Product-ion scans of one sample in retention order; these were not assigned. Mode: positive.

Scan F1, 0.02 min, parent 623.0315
M/Z|abundance
623.0312|1.00
540.0026|0.80
558.0129|0.28
477.9828|0.25
475.9868|0.14
393.9586|0.13
455.9792|0.13
415.9621|0.11
413.9658|0.08
541.0071|0.07
331.9384|0.06
351.9461|0.06
353.9409|0.04

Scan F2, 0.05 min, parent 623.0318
M/Z|abundance
623.0319|1.00
540.0019|0.89
477.9828|0.32
558.0137|0.30
475.9873|0.16
393.9597|0.16
455.9805|0.15
415.9615|0.12
413.9651|0.11
351.9466|0.08
541.0049|0.07
331.9374|0.07
289.9246|0.05
333.9357|0.04

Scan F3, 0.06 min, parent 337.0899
M/Z|abundance
195.0583|1.00
98.9283|0.18
196.0658|0.16
138.0290|0.16
116.9432|0.14
194.0478|0.10
337.0892|0.10
101.9052|0.07
274.9504|0.06
95.9950|0.06
233.0090|0.06
295.0703|0.05
176.9765|0.05
208.9259|0.05
196.9886|0.04
253.0566|0.04

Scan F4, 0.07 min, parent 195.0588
M/Z|abundance
138.0284|1.00
195.0587|0.27
110.0279|0.22
123.0019|0.14
83.0110|0.07
139.0312|0.06
108.9961|0.04
132.9193|0.02
150.9328|0.02

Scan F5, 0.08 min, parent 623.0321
M/Z|abundance
623.0313|1.00
540.0019|0.84
477.9814|0.29
558.0136|0.28
475.9872|0.17
455.9789|0.17
393.9587|0.13
413.9667|0.11
415.9619|0.10
541.0058|0.09
331.9374|0.07
559.0169|0.05
351.9481|0.05
457.9747|0.05
289.9238|0.05

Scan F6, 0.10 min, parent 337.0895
M/Z|abundance
195.0579|1.00
138.0271|0.15
116.9451|0.15
101.9050|0.13
196.0616|0.12
253.0554|0.12
134.9574|0.10
98.9291|0.09
214.9973|0.08
337.0937|0.08
119.9192|0.07
295.0686|0.07
257.0285|0.07
272.0724|0.06
274.9537|0.06
180.9958|0.05
292.9248|0.05
197.0566|0.05

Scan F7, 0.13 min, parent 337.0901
M/Z|abundance
195.0599|1.00
138.0280|0.25
101.9043|0.15
292.9651|0.13
98.9283|0.13
337.0883|0.12
196.0642|0.10
253.0530|0.08
253.0176|0.08
164.9513|0.07
295.0688|0.07
251.0198|0.07
189.0174|0.06
256.9357|0.06
134.9604|0.06
135.9613|0.06
110.0223|0.05

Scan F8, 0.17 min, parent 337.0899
M/Z|abundance
195.0601|1.00
138.0290|0.22
337.0913|0.15
98.9321|0.10
274.9563|0.10
101.9046|0.09
313.0833|0.09
292.9764|0.08
144.9787|0.08
271.0754|0.08
295.0124|0.06
116.9481|0.06
234.9324|0.06
252.9522|0.05
262.0027|0.05
196.0548|0.05
233.0057|0.05
151.0391|0.05
178.9301|0.05
119.9173|0.04

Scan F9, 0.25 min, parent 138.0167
M/Z|abundance
138.0169|1.00
94.0184|0.57
92.0019|0.38
110.0159|0.21
93.0093|0.18
95.9975|0.10
77.9824|0.08
125.0074|0.07
78.9920|0.07
107.0296|0.05
95.0227|0.03
64.9844|0.02
110.9883|0.02
123.9973|0.02
120.0385|0.02
123.0284|0.02
122.0201|0.02

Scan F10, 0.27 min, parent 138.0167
M/Z|abundance
138.0165|1.00
94.0187|0.53
92.0012|0.30
110.0162|0.19
93.0092|0.16
77.9831|0.11
78.9903|0.08
95.9970|0.07
125.0073|0.07
107.0298|0.03
79.9980|0.03
64.9835|0.02
123.0278|0.02

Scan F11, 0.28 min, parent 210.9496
M/Z|abundance
104.0620|1.00
94.0180|0.32
107.0297|0.11
164.0717|0.11
110.0178|0.10
120.0409|0.10
141.9959|0.07
100.9642|0.06
121.0466|0.05
139.0212|0.05
123.0476|0.05
209.0723|0.05
128.9797|0.04
96.0007|0.04

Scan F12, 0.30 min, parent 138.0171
M/Z|abundance
138.0166|1.00
94.0187|0.50
92.0025|0.29
110.0169|0.22
77.9827|0.10
93.0082|0.10
95.9977|0.09
125.0073|0.09
136.0324|0.08
109.0090|0.07
123.0277|0.06
107.0301|0.05
78.9918|0.05
79.9983|0.04
136.0019|0.04
107.9994|0.04
122.0182|0.03
95.0236|0.02
120.0403|0.02
110.9962|0.02
94.9912|0.02
106.0226|0.02
118.9934|0.02

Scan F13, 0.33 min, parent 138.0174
M/Z|abundance
138.0173|1.00
94.0182|0.62
92.0023|0.37
118.9939|0.34
110.0160|0.25
136.0364|0.19
123.0278|0.13
93.0099|0.11
125.0074|0.11
108.0001|0.10
77.9826|0.09
109.0083|0.09
95.9969|0.08
79.9996|0.08
107.0287|0.07
91.9768|0.06
78.9900|0.06
119.9977|0.05
122.0185|0.05
120.0392|0.04
80.9942|0.04
64.9839|0.04
106.0244|0.03
65.9930|0.03
111.9941|0.03
93.9923|0.03
84.0318|0.02
120.9966|0.02

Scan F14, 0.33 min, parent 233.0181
M/Z|abundance
124.0352|1.00
110.0211|0.26
118.9776|0.11
94.0188|0.09
144.9971|0.07
125.0375|0.07
95.9989|0.07
100.9629|0.07
136.9915|0.06
191.0466|0.06
126.9849|0.06
173.0334|0.06
174.0452|0.05
126.0138|0.04
163.0115|0.04
138.0173|0.03
217.0824|0.03
149.0348|0.02

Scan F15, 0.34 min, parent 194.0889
M/Z|abundance
107.0290|1.00
194.0883|0.60
138.0281|0.41
108.0363|0.19
148.0408|0.10
106.0209|0.09
134.0223|0.08
132.0419|0.08
120.0390|0.07
150.0560|0.07
92.0025|0.07
110.0253|0.06
123.0019|0.05
94.0191|0.05
192.0723|0.05
136.0379|0.05
95.9986|0.05
133.0138|0.04
139.0295|0.04
134.0583|0.04
135.0275|0.03
109.0081|0.03
122.0197|0.03
176.0738|0.03
123.0278|0.03
123.9995|0.03
133.0479|0.03
178.0552|0.03

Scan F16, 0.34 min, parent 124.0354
M/Z|abundance
107.0292|1.00
92.0021|0.27
124.0351|0.24
95.9983|0.17
122.0563|0.12
108.0321|0.09
79.9996|0.09
106.0211|0.08
122.0219|0.07
109.0111|0.05
110.0171|0.05
77.9841|0.04
94.0204|0.04
108.0005|0.04
79.0037|0.03
93.0079|0.03

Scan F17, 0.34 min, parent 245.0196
M/Z|abundance
124.0352|1.00
118.9773|0.90
100.9636|0.53
136.9920|0.42
136.0376|0.22
112.0087|0.17
160.9953|0.16
138.0540|0.16
138.9891|0.12
179.0091|0.12
119.9789|0.11
141.9982|0.10
142.9829|0.10
102.9616|0.10
120.9759|0.10
110.9608|0.10
137.9923|0.09
138.0185|0.09
144.9974|0.09
101.9643|0.09
98.9298|0.09
122.0563|0.08
110.0163|0.07
157.0017|0.07
160.0148|0.06
159.0166|0.05
187.0182|0.05
95.9979|0.05

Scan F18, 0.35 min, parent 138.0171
M/Z|abundance
138.0169|1.00
94.0186|0.49
92.0026|0.39
110.0172|0.30
118.9942|0.26
93.0103|0.23
136.0359|0.22
95.9974|0.11
123.0261|0.10
108.0009|0.10
77.9832|0.10
109.0100|0.09
107.0291|0.08
120.0383|0.08
125.0078|0.08
122.0195|0.05
78.9921|0.05
119.9977|0.05
79.9989|0.05
91.9768|0.05
93.9838|0.05
111.9952|0.05
91.0073|0.04
126.0119|0.03
95.0171|0.03
80.9839|0.03
108.0332|0.03
106.0192|0.03

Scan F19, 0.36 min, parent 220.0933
M/Z|abundance
220.0935|1.00
148.0257|0.90
160.0278|0.88
136.0235|0.35
202.0813|0.25
110.0170|0.20
176.0633|0.13
98.9305|0.10
118.9934|0.10
161.0318|0.08
107.0284|0.07
149.0312|0.07
118.9783|0.07
134.0578|0.07
120.0396|0.07
100.9633|0.06
136.9918|0.06
186.0468|0.05
132.0401|0.05
187.0546|0.05
134.0206|0.04
121.0095|0.04
218.0910|0.04
133.0484|0.04
135.0270|0.04
176.0389|0.04
121.0455|0.04
146.0588|0.04

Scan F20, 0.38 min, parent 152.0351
M/Z|abundance
109.0088|1.00
150.0553|0.35
152.0356|0.27
122.0187|0.20
110.0155|0.17
79.9987|0.15
106.0218|0.11
108.0004|0.11
94.0181|0.09
123.0265|0.09
134.0200|0.09
120.0393|0.08
92.0022|0.07
107.0282|0.07
135.9994|0.05
136.0382|0.05
150.0021|0.04
137.0453|0.04
108.0363|0.04
126.0149|0.04
109.0336|0.04
135.0512|0.04
93.0111|0.04
70.0128|0.03
110.9888|0.03
134.9903|0.03
121.0477|0.03
120.0017|0.03

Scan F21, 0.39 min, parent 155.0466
M/Z|abundance
155.0478|1.00
110.0150|0.43
138.0898|0.42
70.0122|0.38
82.0158|0.37
136.0381|0.34
110.0526|0.30
98.0501|0.29
123.0267|0.28
109.0081|0.22
94.0175|0.22
108.0362|0.21
107.0161|0.18
108.0006|0.18
127.0470|0.18
79.9994|0.15
123.0626|0.15
126.0152|0.15
122.0219|0.12
153.0314|0.11
111.0208|0.11
95.0152|0.11
117.0161|0.10
153.0683|0.10
138.0168|0.10
109.0334|0.09
96.0350|0.08
84.0323|0.08

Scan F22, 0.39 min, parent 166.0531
M/Z|abundance
120.0396|1.00
123.0273|0.78
107.0286|0.76
122.0192|0.73
166.0534|0.73
108.0007|0.71
151.0275|0.51
121.0460|0.29
109.0083|0.26
164.0733|0.21
94.0183|0.20
106.0209|0.19
133.0137|0.17
118.9772|0.15
150.0187|0.15
125.0072|0.14
92.0019|0.14
95.9988|0.13
148.0402|0.12
136.0377|0.11
100.9648|0.11
79.9998|0.10
136.9927|0.10
147.0299|0.09
164.0377|0.09
126.9853|0.09
126.0136|0.08
136.0018|0.08

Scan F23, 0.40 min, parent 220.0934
M/Z|abundance
148.0260|1.00
160.0286|0.99
220.0936|0.90
110.0167|0.81
136.0238|0.41
176.0727|0.33
107.0287|0.30
98.9301|0.30
202.0802|0.29
218.0929|0.21
120.0400|0.20
194.0885|0.17
132.0396|0.16
116.9443|0.16
151.0275|0.15
134.0217|0.14
118.9935|0.14
174.0600|0.13
164.0372|0.13
176.0394|0.13
161.0312|0.13
149.0329|0.12
146.0588|0.12
134.0581|0.11
159.0314|0.10
152.0373|0.10
186.0480|0.09
187.0541|0.09

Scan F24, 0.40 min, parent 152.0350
M/Z|abundance
150.0553|1.00
109.0084|0.73
108.0002|0.38
122.0194|0.33
152.0350|0.31
123.0256|0.20
79.9991|0.14
134.0214|0.13
120.0404|0.12
117.0158|0.12
110.0152|0.11
107.0284|0.11
126.0153|0.10
136.0364|0.10
106.0202|0.10
94.0180|0.09
80.9840|0.08
133.0113|0.08
135.0154|0.08
92.0023|0.08
108.0363|0.06
150.0024|0.06
120.0041|0.06
93.0113|0.06
133.0399|0.05
91.0069|0.05
81.0083|0.04
135.0531|0.04

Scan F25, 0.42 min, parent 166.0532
M/Z|abundance
120.0396|1.00
103.0095|0.65
108.0006|0.17
166.0537|0.15
122.0191|0.14
107.0289|0.10
123.0268|0.09
121.0431|0.09
109.0086|0.07
91.0069|0.07
151.0273|0.05
147.0309|0.05
79.0035|0.05
93.0231|0.05
94.0182|0.04
164.0380|0.04
133.0131|0.04
105.0004|0.04
104.0127|0.04
148.0381|0.04
164.0734|0.04
136.0377|0.03
134.0209|0.03
92.0030|0.02
119.0317|0.02
95.9979|0.02
79.9992|0.02
106.0219|0.02

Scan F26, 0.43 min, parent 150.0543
M/Z|abundance
150.0551|1.00
108.0004|0.28
109.0093|0.22
122.0192|0.19
123.0259|0.09
80.9833|0.09
126.0145|0.09
133.0129|0.08
120.0035|0.08
94.0186|0.07
134.0197|0.06
79.9989|0.06
117.0156|0.05
106.0214|0.05
107.0277|0.05
132.0409|0.05
120.0402|0.04
131.0222|0.04
135.0269|0.03
104.0056|0.03
148.0376|0.03
118.9957|0.03
110.0155|0.03
93.0098|0.03
92.0019|0.02
105.9956|0.02
133.0473|0.02
81.0081|0.02

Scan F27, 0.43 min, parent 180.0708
M/Z|abundance
180.0706|1.00
136.0374|0.92
120.0392|0.59
151.0269|0.59
107.0286|0.57
164.0366|0.46
122.0187|0.39
134.0214|0.35
178.0916|0.31
123.0271|0.31
137.0447|0.27
108.0005|0.26
132.0415|0.21
178.0542|0.20
139.0247|0.17
165.0433|0.17
93.0103|0.16
94.0178|0.16
109.0091|0.15
162.0576|0.15
95.9978|0.13
106.0203|0.13
134.0579|0.13
118.0238|0.13
135.0286|0.11
110.0182|0.11
121.0419|0.10
148.0378|0.10

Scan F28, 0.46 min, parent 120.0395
M/Z|abundance
107.0294|1.00
92.0016|0.35
103.0101|0.21
91.0060|0.12
106.0224|0.12
108.0320|0.09
120.0389|0.08
105.0002|0.08
79.9981|0.06
76.9848|0.06
110.0160|0.04
94.0177|0.04

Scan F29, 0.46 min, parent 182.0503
M/Z|abundance
136.0376|1.00
108.0006|0.41
180.0701|0.22
164.0371|0.17
109.0082|0.15
122.0195|0.15
151.0279|0.14
182.0499|0.12
137.0423|0.11
107.0286|0.10
139.0249|0.08
123.0273|0.08
134.0216|0.06
95.9982|0.06
118.9774|0.06
120.0404|0.06
126.0149|0.05
138.0173|0.04
110.0168|0.04
136.9930|0.04
94.0174|0.04
108.0376|0.04
152.0338|0.03
165.0452|0.03
80.0001|0.03
106.0211|0.03
148.0389|0.03
118.0227|0.03

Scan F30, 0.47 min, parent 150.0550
M/Z|abundance
150.0555|1.00
109.0087|0.25
108.0009|0.20
122.0193|0.17
120.0028|0.14
80.9831|0.10
79.9995|0.09
126.0153|0.08
134.0212|0.07
117.0157|0.06
148.0399|0.05
133.0130|0.04
110.0154|0.04
135.0273|0.04
106.0213|0.03
107.0274|0.03
123.0251|0.03
104.0051|0.03
132.0422|0.03
94.0179|0.03
148.0770|0.03
120.0393|0.02
92.0020|0.02
131.0228|0.02
93.0100|0.02
103.0097|0.02
81.0084|0.02
124.0341|0.02

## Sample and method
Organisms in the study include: Paenibacillus peoriae KCTC 3763, Pseudomonas fluorescens
MS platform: impact HD
Study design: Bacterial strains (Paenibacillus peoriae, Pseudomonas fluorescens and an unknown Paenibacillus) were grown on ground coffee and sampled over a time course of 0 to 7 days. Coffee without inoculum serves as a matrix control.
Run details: extract: 50% methanol in water; material: ground coffee culture extract; time: day 7
Dataset: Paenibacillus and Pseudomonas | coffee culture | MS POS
